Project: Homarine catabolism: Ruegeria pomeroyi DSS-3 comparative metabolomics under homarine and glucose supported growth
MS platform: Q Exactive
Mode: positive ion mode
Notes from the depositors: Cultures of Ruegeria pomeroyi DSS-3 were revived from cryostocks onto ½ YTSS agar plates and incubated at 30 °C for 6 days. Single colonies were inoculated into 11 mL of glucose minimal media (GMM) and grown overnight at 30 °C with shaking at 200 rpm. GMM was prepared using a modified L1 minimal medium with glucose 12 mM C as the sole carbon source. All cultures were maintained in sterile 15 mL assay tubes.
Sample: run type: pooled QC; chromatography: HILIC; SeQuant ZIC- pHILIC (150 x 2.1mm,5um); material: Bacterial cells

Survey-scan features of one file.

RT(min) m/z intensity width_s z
8.88 122.0066 6.0e4 24 -
8.88 112.0622 3.1e4 16 -
8.88 150.0915 1.8e4 17 -
8.90 120.9726 3.1e4 22 -
8.90 163.0330 2.9e4 21 -
8.90 240.9186 1.9e4 12 -
8.91 88.1127 1.1e5 30 -
8.91 316.1885 6.2e4 29 1
8.91 78.9564 3.1e4 20 -
8.91 317.1110 2.5e4 8 -
8.91 316.2848 1.8e4 39 -
8.91 332.1623 1.6e4 19 -
8.93 250.0512 9.1e4 33 -
8.93 275.0912 4.0e4 26 -
8.93 400.8877 3.6e4 27 -
8.93 129.1026 3.3e4 19 -
8.93 166.0724 3.1e4 12 -
8.93 170.1005 2.6e4 22 -
8.93 81.1351 1.8e4 10 -
8.93 266.1001 1.8e4 16 -
8.93 182.0483 1.7e4 10 -
8.94 138.9690 4.5e4 49 -
8.94 79.1254 2.9e4 11 -
8.94 120.0811 1.6e4 19 -
8.94 206.1027 1.6e4 14 -
8.96 141.0511 1.1e5 56 1
8.96 124.0414 1.0e5 38 -
8.96 125.1305 7.9e4 15 -
8.96 474.8937 2.1e4 23 -
8.96 275.1038 1.9e4 27 -
8.96 157.0287 1.8e4 19 -
8.97 82.0145 2.8e4 43 -
8.97 244.1910 2.2e4 42 -
8.97 167.1633 1.9e4 18 -
8.97 203.1027 1.8e4 17 -
8.99 162.0763 2.1e4 76 -
8.99 136.0871 2.0e4 40 -
8.99 185.1539 1.7e4 16 -
9.00 140.9592 3.7e4 20 -
9.00 180.1021 1.8e4 38 -
9.02 292.0358 7.0e4 16 -
9.02 138.9067 2.4e4 15 -
9.02 85.0515 2.4e4 100 -
9.02 204.1235 1.7e4 17 -
9.04 96.9224 4.4e4 15 -
9.05 141.0005 4.1e4 9 -
9.05 176.0920 2.2e4 35 -
9.07 127.0736 7.4e4 3 -
9.07 294.0327 2.5e4 16 -
9.08 82.9456 7.2e4 20 -
9.08 351.9915 1.8e4 17 -
9.08 308.0099 1.7e4 14 -
9.08 140.9037 1.7e4 14 -
9.10 117.1139 1.0e5 16 -
9.10 233.8718 1.8e4 7 -
9.12 153.0904 7.8e4 19 -
9.12 226.1076 4.0e4 21 -
9.12 200.9624 3.0e4 26 -
9.12 349.9946 2.9e4 13 -
9.12 275.8531 2.2e4 20 -
9.12 225.0253 1.9e4 15 -
9.12 191.9992 1.8e4 10 -
9.12 117.1026 1.6e4 20 -
9.13 85.0767 8.7e4 5 -
9.13 244.1182 4.9e4 31 -
9.13 148.0971 4.0e4 30 -
9.13 119.0835 3.5e4 23 -
9.13 193.1338 2.4e4 30 -
9.13 148.0346 2.1e4 36 -
9.13 214.9428 1.8e4 12 -
9.15 102.0667 5.2e4 28 -
9.15 198.9653 4.7e4 25 -
9.15 155.0874 2.7e4 20 -
9.15 156.0770 2.1e4 5 -
9.15 355.3685 1.8e4 37 -
9.16 217.8945 3.0e4 17 -
9.16 203.0435 2.8e4 16 -
9.16 215.8974 2.5e4 18 -
9.18 722.9784 2.6e4 10 -
9.18 241.9575 2.0e4 11 -
9.18 224.1283 1.9e4 18 -
9.21 97.0846 2.0e4 7 -
9.23 124.1180 3.1e4 5 -
9.26 60.0674 2.6e4 15 -
9.26 169.0935 2.3e4 8 -
9.26 554.5379 1.9e4 22 -
9.26 340.3485 1.6e4 22 -
9.28 97.0654 1.9e4 32 -
9.28 206.1026 1.7e4 11 -
9.28 210.1127 1.6e4 24 -
9.31 555.5363 1.7e4 12 -
9.32 391.9610 2.1e4 28 -
9.34 122.5474 3.2e4 8 -
9.36 143.0038 2.2e4 32 -
9.36 715.5443 2.1e4 17 -
9.37 244.2637 2.3e4 21 -
9.37 120.0956 1.9e4 11 -
9.39 183.9962 2.1e4 20 -
9.40 106.0529 3.7e4 14 -
9.40 218.1025 3.2e4 10 -
9.40 714.5458 1.7e4 13 -
9.40 104.1075 1.7e4 10 -
9.40 167.1069 1.7e4 47 -
9.42 133.0610 9.1e4 9 -
9.42 152.0568 8.9e4 17 -
9.42 60.0674 3.6e4 10 -
9.44 76.1035 5.9e4 12 -
9.44 313.9835 4.4e4 21 -
9.44 75.0972 2.0e4 11 -
9.44 277.1395 1.9e4 13 -
9.44 119.0494 1.6e4 12 -
9.45 284.0990 1.1e5 16 -
9.45 136.0759 6.6e4 16 -
9.45 115.0506 5.3e4 12 -
9.45 144.1020 3.2e4 20 -
9.45 198.1854 2.1e4 105 -
9.47 165.0548 5.3e4 8 -
9.47 123.0444 2.3e4 7 -
9.47 195.0881 2.1e4 48 -
9.47 141.0660 1.7e4 45 -
9.47 111.0395 1.7e4 7 -
9.47 114.0554 1.6e4 46 -
9.48 195.1216 4.6e4 19 -
9.48 173.0560 2.0e4 7 -
9.48 735.9937 1.7e4 27 -
9.50 222.1126 4.0e4 94 -
9.50 111.0808 1.8e4 15 -
9.50 168.0691 1.8e4 7 -
9.50 537.1665 1.6e4 44 -
9.51 183.0848 1.9e4 11 -
9.51 162.0762 1.8e4 6 -
9.51 97.0845 1.7e4 12 -
9.53 159.0173 1.8e4 24 -
9.54 93.0220 5.3e4 30 -
9.54 167.1544 2.9e4 121 -
9.54 195.0108 2.8e4 15 -
9.54 94.5474 2.3e4 26 -
9.54 724.0137 1.9e4 18 -
9.56 873.0757 5.7e4 20 -
9.56 67.0424 3.7e4 19 -
9.56 166.0864 3.0e4 14 -
9.56 553.5586 2.8e4 6 -
9.57 819.0723 2.9e4 5 -
9.57 786.1647 2.8e4 18 -
9.57 60.0670 2.8e4 5 -
9.57 288.2898 1.8e4 79 -
9.59 91.0297 1.0e5 140 -
9.59 143.1544 3.0e4 93 -
9.59 666.0547 2.8e4 16 -
9.59 740.5657 2.1e4 9 -
9.59 164.9599 2.1e4 17 -
9.59 712.0326 2.0e4 8 -
9.61 714.0285 5.5e4 17 -
9.61 209.9874 4.3e4 30 -
9.61 207.9836 2.9e4 27 -
9.61 205.9866 2.5e4 19 -
9.61 181.9863 2.3e4 10 -
9.62 503.0512 1.4e5 18 -
9.62 874.0742 8.2e4 19 1
9.62 395.0476 8.2e4 17 -
9.62 239.0694 6.8e4 9 -
9.62 389.0565 6.4e4 18 -
9.62 311.5485 6.2e4 15 -
9.62 270.1482 5.2e4 21 -
9.62 337.0513 3.9e4 18 -
9.62 183.0341 3.7e4 27 -
9.62 877.0695 3.3e4 18 -
9.62 209.0430 2.9e4 20 -
9.62 88.0642 2.7e4 16 -
9.62 578.5616 2.6e4 19 -
9.62 457.1121 2.6e4 27 -
9.62 471.5567 2.5e4 12 -
9.62 739.5689 2.5e4 12 -
9.62 161.6221 2.4e4 10 -
9.62 164.1363 2.2e4 9 -
9.62 124.0438 2.1e4 12 -
9.62 443.0579 2.1e4 7 -
9.62 102.0554 2.0e4 20 -
9.62 134.0966 1.9e4 25 -
9.64 442.0599 1.2e5 21 -
9.64 606.0617 1.0e5 16 -
9.64 450.0479 9.8e4 19 -
9.64 505.0485 5.4e4 17 -
9.64 720.0560 5.1e4 22 -
9.64 154.9804 5.1e4 29 -
9.64 145.0625 4.5e4 7 -
9.64 312.5472 4.1e4 12 -
9.64 341.0454 3.6e4 16 -
9.64 313.5456 3.3e4 19 -
9.64 227.2652 3.1e4 18 -
9.64 166.9570 3.0e4 15 -
9.64 821.0692 2.8e4 17 -
9.64 71.0378 2.7e4 12 -
9.65 181.0377 1.1e5 20 -
9.65 445.0552 8.0e4 14 -
9.65 417.5552 5.8e4 15 -
9.65 871.0775 4.9e4 14 -
9.65 289.0412 3.5e4 18 -
9.65 724.0132 3.1e4 10 -
9.65 554.5571 2.9e4 12 -
9.65 126.0552 2.9e4 9 -
9.65 156.0326 2.8e4 10 -
9.65 183.0742 2.7e4 7 -
9.65 329.2797 2.4e4 9 -
9.65 232.0439 2.3e4 12 -
9.65 181.9991 2.3e4 22 -
9.65 580.5587 2.1e4 12 -
9.67 171.0764 1.2e5 10 -
9.67 718.0219 1.1e5 27 -
9.67 98.0606 1.1e5 12 -
9.67 205.1183 1.1e5 9 -
9.67 418.5534 6.3e4 13 -
9.67 141.0006 4.6e4 48 -
9.67 365.5505 4.5e4 14 -
9.67 344.0415 4.3e4 17 -
9.67 553.5584 3.4e4 8 -
9.67 100.0874 3.2e4 20 -
9.67 579.5601 3.2e4 16 -
9.67 473.5538 3.0e4 7 -
9.67 870.0793 3.0e4 8 -
9.67 452.0449 3.0e4 13 -
9.67 738.5698 2.7e4 7 -
9.67 168.9608 2.6e4 23 -
9.67 397.0450 2.4e4 10 -
9.67 416.5566 2.4e4 15 -
9.67 109.1016 2.4e4 56 -
9.67 722.0502 2.3e4 19 -
9.67 183.9835 2.2e4 14 -
9.68 656.0702 9.5e4 18 -
9.68 603.0664 9.4e4 16 -
9.68 609.0573 9.3e4 19 1
9.68 287.0441 9.1e4 19 -
9.68 723.0522 7.7e4 12 -
9.68 872.0763 6.6e4 13 -
9.68 664.0579 6.4e4 18 -
9.68 291.1187 6.3e4 13 -
9.68 152.9832 5.9e4 34 -
9.68 421.5495 3.9e4 9 -
9.68 227.2698 2.3e4 9 -
9.68 170.9939 2.0e4 25 -
9.70 662.0612 1.2e5 19 -
9.70 419.5520 8.9e4 17 -
9.70 608.0588 7.3e4 14 -
9.70 169.0722 6.3e4 12 -
9.70 420.5505 4.8e4 17 -
9.70 200.0437 4.2e4 24 -
9.70 549.0646 4.0e4 14 -
9.70 211.9844 4.0e4 29 -
9.70 392.0521 3.7e4 15 -
9.70 106.0529 3.5e4 7 -
9.70 198.0045 3.4e4 26 -
9.70 213.0937 2.6e4 5 -
9.70 733.9965 2.5e4 29 -
9.70 119.0836 2.1e4 50 -
9.70 154.1227 2.0e4 19 -
9.70 237.1963 1.9e4 29 -
9.70 170.9579 1.6e4 12 -
9.71 342.0445 1.4e5 20 -
9.71 495.0631 1.1e5 19 -
9.71 720.0194 9.5e4 35 -
9.71 716.0250 8.8e4 36 -
9.71 604.0644 6.6e4 10 -
9.71 339.0487 6.2e4 18 -
9.71 131.0533 5.3e4 10 -
9.71 557.0531 4.6e4 13 1
9.71 187.1443 4.2e4 70 -
9.71 366.5491 3.2e4 17 -
9.71 714.5644 3.1e4 12 -
9.71 195.0880 3.1e4 12 -
9.71 364.5518 2.9e4 18 -
9.71 164.9599 2.1e4 13 -
9.73 283.0500 9.7e4 19 -
9.73 279.1010 8.4e4 14 -
9.73 214.0995 4.7e4 8 -
9.73 708.0743 4.1e4 14 -
9.73 552.5591 3.7e4 20 -
9.73 498.0581 3.0e4 15 -
9.73 449.0490 2.7e4 16 -
9.73 343.0058 2.5e4 28 -
9.73 128.0709 2.4e4 38 -
9.73 181.9864 2.4e4 7 -
9.73 217.1073 2.2e4 29 -
9.73 443.0574 2.0e4 4 -
9.74 447.0520 6.0e4 12 -
9.74 124.0760 1.7e4 92 -
9.76 722.0168 5.7e4 27 -
9.76 195.0107 2.9e4 14 -
9.76 95.0190 2.3e4 45 -
9.76 391.9607 2.1e4 11 -
9.76 98.0970 1.6e4 91 -
9.80 179.1261 1.9e4 56 -
9.80 192.1750 1.9e4 13 -
9.81 140.0819 1.2e5 4 -
9.81 110.0717 1.2e5 4 -
9.81 155.0542 1.1e5 4 -
9.81 122.0716 1.0e5 4 -
9.81 141.0065 9.5e4 14 -
9.81 87.0923 9.1e4 5 -
9.81 124.0872 8.9e4 4 -
9.81 117.0663 8.4e4 4 -
9.81 200.0077 7.8e4 24 -
9.81 125.0712 7.6e4 4 -
9.81 126.0664 7.1e4 4 -
9.81 181.0115 7.0e4 4 -
9.81 158.9812 6.2e4 6 -
9.81 109.0765 5.3e4 4 -
9.81 100.0510 5.2e4 4 -
9.81 146.0924 4.9e4 6 -
9.81 124.1003 4.7e4 5 -
9.81 115.9578 4.3e4 20 -
9.81 143.0038 4.1e4 13 -
9.81 150.1027 3.2e4 6 -
9.81 142.0802 3.1e4 6 -
9.81 85.0403 3.0e4 4 -
9.81 127.0504 3.0e4 8 -
9.81 96.0813 2.7e4 19 -
9.81 108.0569 2.5e4 5 -
9.81 133.0613 2.4e4 38 -
9.81 155.1180 2.2e4 19 -
9.81 138.0551 2.1e4 20 -
9.81 202.0410 2.0e4 10 -
9.81 206.1026 1.8e4 91 -
9.81 132.0770 1.7e4 23 -
9.81 114.0554 1.7e4 63 -
9.81 186.0278 1.7e4 8 -
9.83 159.0172 2.3e4 9 -
9.84 169.0357 3.4e4 7 -
9.84 289.9297 1.8e4 4 -
9.84 164.1365 1.6e4 58 -
9.86 226.1076 2.6e4 22 -
9.88 200.9625 5.1e4 5 -
9.88 198.9653 4.7e4 9 -
9.88 215.8973 3.6e4 7 -
9.88 217.8944 3.2e4 5 -
9.88 275.8530 2.8e4 4 -
9.88 203.0435 2.3e4 6 -
9.88 294.8851 2.1e4 4 -
9.88 149.0599 1.8e4 13 -
9.89 117.1139 1.2e5 8 -
9.89 153.0904 8.4e4 8 -
9.89 82.9456 5.7e4 7 -
9.89 155.0872 4.1e4 6 -
9.89 96.9223 2.7e4 9 -
9.91 112.0622 4.2e4 18 -
9.91 292.0357 4.2e4 8 -
9.91 294.0326 2.1e4 6 -
9.91 193.1338 1.9e4 57 -
9.91 121.0763 1.7e4 24 -
9.92 96.0562 2.3e4 24 -
9.92 180.9991 2.2e4 12 -
9.92 317.9092 1.9e4 6 -
9.94 139.9726 2.1e4 6 -
9.96 203.0528 9.9e4 12 -
9.96 111.0921 7.9e4 4 -
9.96 87.0923 5.5e4 4 -
9.96 122.0815 2.5e4 36 -
9.96 99.0922 2.4e4 5 -
9.96 182.1905 1.6e4 18 -
9.97 140.9592 3.3e4 42 -
9.97 167.0129 1.8e4 11 -
9.99 141.0005 4.0e4 8 -
9.99 85.0403 1.6e4 7 -
10.00 269.1110 5.7e4 14 -
10.00 257.0852 2.1e4 12 -
10.00 310.1249 1.7e4 16 -
10.00 126.0415 1.6e4 17 -
10.00 97.0654 1.6e4 49 -
10.02 261.1212 5.2e4 86 -
10.02 291.0928 2.1e4 14 -
10.02 165.0635 1.9e4 14 -
10.04 144.0787 2.1e4 7 -
10.04 339.2645 2.0e4 75 -
10.04 106.0753 1.9e4 66 -
10.04 160.0970 1.7e4 89 -
10.05 275.0912 5.3e4 67 -
10.05 236.0728 2.5e4 49 -
10.07 159.1575 2.3e4 20 -
10.07 235.0807 2.1e4 23 -
10.07 313.1759 1.6e4 46 -
10.09 269.0398 5.1e4 10 -
10.09 234.1855 1.9e4 26 -
10.10 291.0217 2.5e4 10 -
10.10 266.0998 1.9e4 14 -
10.10 233.9149 1.6e4 13 -
10.12 141.0004 4.4e4 7 -
10.12 179.1625 1.9e4 25 -
10.12 146.1177 1.7e4 20 -
10.13 161.0962 4.4e4 108 -
10.13 185.0923 1.9e4 11 -
10.13 182.0482 1.6e4 14 -
10.15 160.1334 6.4e4 13 -
10.15 385.1290 3.0e4 15 -
10.15 98.9847 2.8e4 15 -
10.15 123.0808 2.7e4 97 -
10.15 206.0403 2.6e4 12 -
10.15 128.0570 2.2e4 12 -
10.16 155.1544 3.2e4 31 -
10.16 207.0593 3.1e4 54 -
10.16 184.0578 2.9e4 13 -
10.16 203.0153 1.6e4 11 -
